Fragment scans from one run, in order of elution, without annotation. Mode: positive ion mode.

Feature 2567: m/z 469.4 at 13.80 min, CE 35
450.7: 100
402.7: 86
387.6: 70
416.2: 56
425.3: 54
321.0: 47
189.2: 47
307.1: 45
451.6: 45
335.2: 42
427.8: 41
269.2: 35
332.1: 33
353.0: 33
388.7: 32
261.2: 32
378.7: 32
272.9: 25

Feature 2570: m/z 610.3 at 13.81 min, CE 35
448.2: 100
397.2: 100
449.3: 29
398.2: 28
577.3: 22
195.1: 15
436.2: 12
368.2: 11
365.3: 11
578.4: 10
236.3: 10
366.2: 5
592.2: 3
437.3: 3

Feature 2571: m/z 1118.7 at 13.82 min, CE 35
904.2: 100
963.4: 61
613.4: 30
668.5: 27
938.2: 18

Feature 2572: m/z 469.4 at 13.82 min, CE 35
451.1: 100
429.8: 84
412.2: 46
395.0: 44
307.1: 42
321.3: 42
356.0: 40
335.2: 38
369.0: 24
375.5: 22
364.4: 21
453.8: 19
434.0: 17
424.0: 17
333.9: 15
389.1: 15
290.2: 14
413.0: 13

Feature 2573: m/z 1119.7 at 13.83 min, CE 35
1075.2: 100
905.4: 64
562.5: 47
591.4: 24

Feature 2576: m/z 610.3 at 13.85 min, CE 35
448.2: 100
397.2: 97
449.2: 30
398.2: 28
577.2: 23
195.1: 17
436.1: 14
365.2: 11
578.2: 11
368.3: 9
236.2: 6
366.2: 4
369.3: 4
434.2: 4
174.3: 3
592.2: 3

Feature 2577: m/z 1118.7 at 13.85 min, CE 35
899.9: 100
1100.6: 98

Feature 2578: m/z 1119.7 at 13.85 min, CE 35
627.5: 100
957.1: 75
963.8: 58
1008.8: 45

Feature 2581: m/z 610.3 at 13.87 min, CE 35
397.2: 100
448.2: 93
449.2: 24
398.3: 24
577.3: 20
195.1: 14
436.1: 13
365.3: 11
368.2: 10
578.4: 8
236.1: 7
366.2: 4

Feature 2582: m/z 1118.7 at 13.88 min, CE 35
674.4: 100
986.3: 43
1030.0: 40
566.0: 22

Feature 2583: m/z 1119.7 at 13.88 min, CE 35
891.5: 100
468.3: 60
979.4: 46
1091.6: 37
905.5: 33

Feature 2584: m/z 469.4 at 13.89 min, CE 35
451.1: 100
354.7: 74
335.2: 73
306.9: 70
452.2: 58
423.1: 52
406.2: 35
428.2: 32
340.1: 29
421.2: 26
289.1: 24
363.7: 23
446.8: 22
180.4: 21
439.3: 21
442.2: 17
297.3: 17
247.1: 17

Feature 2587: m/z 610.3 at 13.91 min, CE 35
397.3: 100
448.2: 98
398.3: 24
577.3: 23
449.2: 22
436.1: 15
195.1: 15
365.3: 12
368.2: 11
578.3: 8
236.2: 7
366.3: 4
434.2: 3
174.2: 3

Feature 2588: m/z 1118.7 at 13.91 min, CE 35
541.9: 100

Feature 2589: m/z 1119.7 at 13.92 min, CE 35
614.5: 100
1008.4: 81
712.1: 54
1028.7: 40
441.9: 30
905.3: 19

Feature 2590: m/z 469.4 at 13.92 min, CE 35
323.9: 100
451.2: 89
424.4: 86
390.8: 71
425.4: 66
307.0: 63
448.8: 60
389.2: 58
394.3: 58
377.3: 54
355.0: 50
148.1: 47
440.8: 44
282.9: 43
241.1: 38
249.1: 35
335.1: 34
427.3: 32

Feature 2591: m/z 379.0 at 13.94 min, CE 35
311.0: 100
310.1: 37

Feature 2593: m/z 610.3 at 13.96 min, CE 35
397.3: 100
448.2: 99
398.3: 26
449.2: 25
577.3: 23
436.1: 15
195.1: 14
368.2: 12
365.3: 11
578.4: 8
236.2: 8
366.3: 5
434.3: 3
592.4: 3

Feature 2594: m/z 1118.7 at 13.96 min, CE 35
984.4: 100
461.4: 29
610.4: 13

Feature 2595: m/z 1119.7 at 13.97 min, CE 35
712.1: 100
1101.5: 98
748.7: 83
344.3: 65
1075.7: 62
773.6: 56

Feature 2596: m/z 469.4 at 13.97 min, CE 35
451.0: 100
395.6: 57
417.7: 49
339.3: 48
412.3: 47
370.8: 38
413.0: 36
290.2: 32
278.1: 31
307.1: 28
261.0: 22
462.8: 21
445.9: 16
316.1: 13
354.4: 13
297.2: 12
356.9: 11
306.3: 11

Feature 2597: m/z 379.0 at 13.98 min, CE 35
311.0: 100
310.0: 40

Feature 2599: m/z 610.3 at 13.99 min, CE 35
397.3: 100
448.2: 99
398.3: 39
449.2: 37
577.3: 19
195.2: 16
578.3: 14
436.2: 12
368.2: 12
365.3: 12
236.2: 7
366.2: 5
174.3: 5
592.3: 4
434.2: 4
437.3: 3
435.6: 3

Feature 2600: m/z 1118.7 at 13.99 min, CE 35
986.3: 100
1020.5: 22
599.3: 14

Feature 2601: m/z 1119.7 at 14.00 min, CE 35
987.6: 100
1091.7: 75
755.3: 32
558.2: 32
519.0: 28
395.2: 27

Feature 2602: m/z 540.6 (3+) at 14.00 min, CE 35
736.2: 100
491.3: 54
379.1: 37
408.9: 28
221.3: 27
485.6: 21
361.1: 21
966.3: 19
634.8: 18
347.1: 13
472.1: 11
522.4: 11
335.1: 11
636.2: 10
476.7: 10
1193.7: 7
473.0: 7
421.3: 6

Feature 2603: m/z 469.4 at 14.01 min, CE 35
412.0: 100
451.1: 95
439.8: 58
445.9: 44
283.4: 41
239.2: 36
337.8: 28
318.1: 22
424.9: 19
377.2: 19
404.4: 18
235.2: 17
159.1: 16
304.3: 14
297.0: 13
316.3: 13
325.2: 12
260.8: 12

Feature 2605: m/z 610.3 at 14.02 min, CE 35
448.2: 100
397.3: 97
398.2: 25
449.2: 24
577.3: 22
195.1: 15
436.1: 15
365.2: 14
368.1: 13
578.3: 10
236.2: 8
366.3: 5
592.3: 4
434.2: 3

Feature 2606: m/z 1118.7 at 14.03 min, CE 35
986.5: 100
727.4: 37
666.6: 20
988.6: 18
344.5: 8
738.4: 7
558.3: 5

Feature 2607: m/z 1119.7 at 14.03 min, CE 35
987.4: 100
743.2: 26
1018.6: 25
1076.6: 18
712.3: 15
691.4: 13
905.1: 13
610.1: 11
969.3: 11
722.5: 10
942.5: 9

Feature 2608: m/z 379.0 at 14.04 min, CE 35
310.9: 100
310.0: 34

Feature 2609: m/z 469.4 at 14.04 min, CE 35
450.8: 100
346.1: 37
428.5: 37
446.0: 33
355.4: 31
235.2: 28
244.3: 24
323.5: 21
451.4: 21
404.9: 19
230.0: 18
389.0: 17
288.3: 17
443.4: 17
388.0: 16
414.0: 16
422.9: 16
398.2: 16

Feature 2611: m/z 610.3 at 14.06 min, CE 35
448.2: 100
397.3: 97
398.3: 28
449.2: 27
577.3: 22
195.1: 14
436.2: 13
365.3: 12
368.3: 11
578.4: 10
236.2: 7
366.3: 4
369.3: 4
434.3: 3

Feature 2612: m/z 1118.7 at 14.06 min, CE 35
986.5: 100
558.2: 56
1017.6: 52
904.3: 30
385.4: 26
735.4: 21
885.6: 20
625.4: 19
1010.2: 5

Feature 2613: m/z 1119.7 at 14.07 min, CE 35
1029.1: 100
987.3: 83
476.3: 51
558.2: 39
1009.2: 36
676.8: 33
910.4: 28
626.9: 23
773.0: 23
1087.8: 18
559.2: 16
844.6: 16
1064.5: 15
659.2: 12
758.6: 10

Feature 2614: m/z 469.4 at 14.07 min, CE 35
451.1: 100
424.4: 67
148.0: 35
433.2: 29
177.1: 26
452.4: 25
350.1: 22
350.7: 20
288.2: 19
415.1: 16
260.1: 16
381.5: 15
217.2: 13
354.1: 13
307.6: 13
355.5: 12
454.3: 11
419.8: 11

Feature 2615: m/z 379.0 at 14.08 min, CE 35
311.0: 100
310.0: 30

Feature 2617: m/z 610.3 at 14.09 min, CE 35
448.2: 100
397.2: 94
398.3: 26
449.2: 25
577.3: 24
436.1: 15
195.1: 14
365.2: 12
368.2: 11
578.3: 9
236.1: 7
366.3: 5
592.2: 3
224.1: 3
369.2: 3
437.2: 3

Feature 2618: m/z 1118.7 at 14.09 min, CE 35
986.5: 100
968.4: 74
344.4: 57
904.1: 40
1100.3: 32
885.6: 29
1046.4: 27
1082.1: 27
607.3: 22
429.4: 20
1068.9: 18
757.4: 17
558.3: 17
1017.6: 16
643.5: 16
540.2: 14
923.4: 10
1020.5: 8

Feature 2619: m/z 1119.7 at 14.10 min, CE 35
477.2: 100
1087.2: 82
987.3: 53
1061.9: 47
755.1: 39
886.5: 29
476.1: 28
625.3: 22
690.4: 16
906.3: 15

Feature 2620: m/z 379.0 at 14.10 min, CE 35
311.0: 100
310.0: 35

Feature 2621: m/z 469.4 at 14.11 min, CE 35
451.5: 100
460.6: 73
450.9: 71
402.5: 57
439.9: 30
227.2: 30
438.5: 29
274.4: 29
412.2: 28
362.7: 26
286.8: 25
226.2: 24
249.2: 23
297.2: 21
423.8: 18
383.3: 16
422.8: 14
396.8: 13

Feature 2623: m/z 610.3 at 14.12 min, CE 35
448.2: 100
397.2: 98
398.2: 25
577.3: 24
449.2: 22
436.1: 15
195.1: 15
368.2: 11
365.2: 11
578.2: 9
236.3: 7
366.2: 5
592.3: 4
434.2: 3

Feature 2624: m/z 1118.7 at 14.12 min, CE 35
986.4: 100
772.2: 28
968.6: 19
500.5: 18
344.5: 15
1100.5: 10
677.5: 10
1091.9: 7
904.6: 7
874.2: 6
607.7: 5
643.2: 5
1046.5: 4
987.1: 4
885.6: 4
747.6: 4

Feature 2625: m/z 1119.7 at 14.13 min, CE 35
986.6: 100
1030.4: 59
987.6: 48
917.0: 39
1101.8: 38
691.4: 26
597.2: 25
712.3: 23
476.3: 18
915.9: 13
935.7: 11
644.3: 10
851.6: 9
1100.9: 9
951.4: 7
1076.0: 6

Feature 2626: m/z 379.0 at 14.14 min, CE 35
311.0: 100
310.0: 32

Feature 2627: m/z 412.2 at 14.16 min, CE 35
191.1: 100
353.0: 35
343.8: 3

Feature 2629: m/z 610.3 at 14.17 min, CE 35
448.2: 100
397.3: 99
398.2: 38
449.2: 37
577.3: 22
195.2: 15
436.1: 15
578.3: 12
368.1: 12
365.2: 11
236.2: 8
366.2: 8
437.1: 5
592.3: 4
369.2: 3
434.2: 3

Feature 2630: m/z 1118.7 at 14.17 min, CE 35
986.6: 100
643.3: 31
885.1: 19
968.4: 14
514.6: 13
942.6: 11
690.3: 11
771.5: 11
659.6: 9
344.4: 9
772.2: 8
732.8: 6
1017.5: 5
722.5: 4
623.5: 4
615.2: 4
558.4: 4

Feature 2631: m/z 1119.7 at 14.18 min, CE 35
987.3: 100
905.5: 40
643.2: 37
1018.5: 30
476.1: 29
1053.5: 23
904.3: 20
773.3: 19
603.5: 12
1065.0: 12
667.5: 11
738.5: 10
1101.3: 8
712.6: 8
477.1: 7
454.3: 6
960.6: 4

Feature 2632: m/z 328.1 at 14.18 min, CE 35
166.0: 100
118.1: 32
148.1: 17
309.9: 10
284.1: 9

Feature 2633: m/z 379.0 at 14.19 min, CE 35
311.0: 100
310.0: 31

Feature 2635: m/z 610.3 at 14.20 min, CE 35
397.2: 100
448.2: 99
398.2: 33
449.3: 28
577.3: 25
436.2: 15
195.1: 15
365.2: 11
578.3: 11
368.2: 11
236.2: 8
366.2: 6
592.3: 4
437.3: 4
591.3: 3
434.1: 3

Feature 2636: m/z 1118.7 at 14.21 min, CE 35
986.5: 100
625.4: 77
344.1: 60
850.4: 58
950.3: 46
459.9: 44
1017.5: 42
968.5: 36
690.6: 28
904.5: 23
760.3: 21
885.9: 15
1020.4: 14
772.5: 11
1019.3: 11
542.3: 10
385.5: 9

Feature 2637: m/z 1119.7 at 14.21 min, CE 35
987.3: 100
643.4: 40
1101.4: 34
985.9: 28
382.5: 26
897.4: 24
644.7: 18
540.3: 17
885.7: 15
988.0: 13
487.8: 11
712.2: 10
565.0: 9
738.5: 8
657.1: 8
659.2: 7
607.0: 6
951.4: 5

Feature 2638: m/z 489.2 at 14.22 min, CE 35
471.0: 100
480.0: 4

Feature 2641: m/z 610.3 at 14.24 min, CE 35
448.3: 100
397.2: 98
398.3: 25
577.3: 24
449.2: 22
195.1: 15
436.2: 14
365.3: 13
368.2: 11
578.3: 8
236.2: 7
366.3: 5
592.3: 4

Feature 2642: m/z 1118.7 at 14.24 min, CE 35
986.4: 100
344.2: 27
968.3: 24
558.0: 17
609.1: 16
1082.6: 14
887.6: 13
772.3: 12
690.5: 9
754.4: 9
656.3: 9
338.3: 8
950.5: 8
1017.4: 7
643.4: 7
1060.1: 7

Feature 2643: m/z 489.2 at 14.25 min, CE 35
471.1: 100
479.9: 10
413.7: 4
147.1: 4
422.1: 4
470.4: 3
412.7: 3

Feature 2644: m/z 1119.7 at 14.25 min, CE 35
871.8: 100
1101.3: 86
987.5: 78
1029.9: 70
463.4: 44
643.2: 42
986.7: 35
542.6: 35
1021.2: 29
1008.3: 28
691.4: 23
739.5: 23
626.3: 21
572.5: 17
1018.7: 8
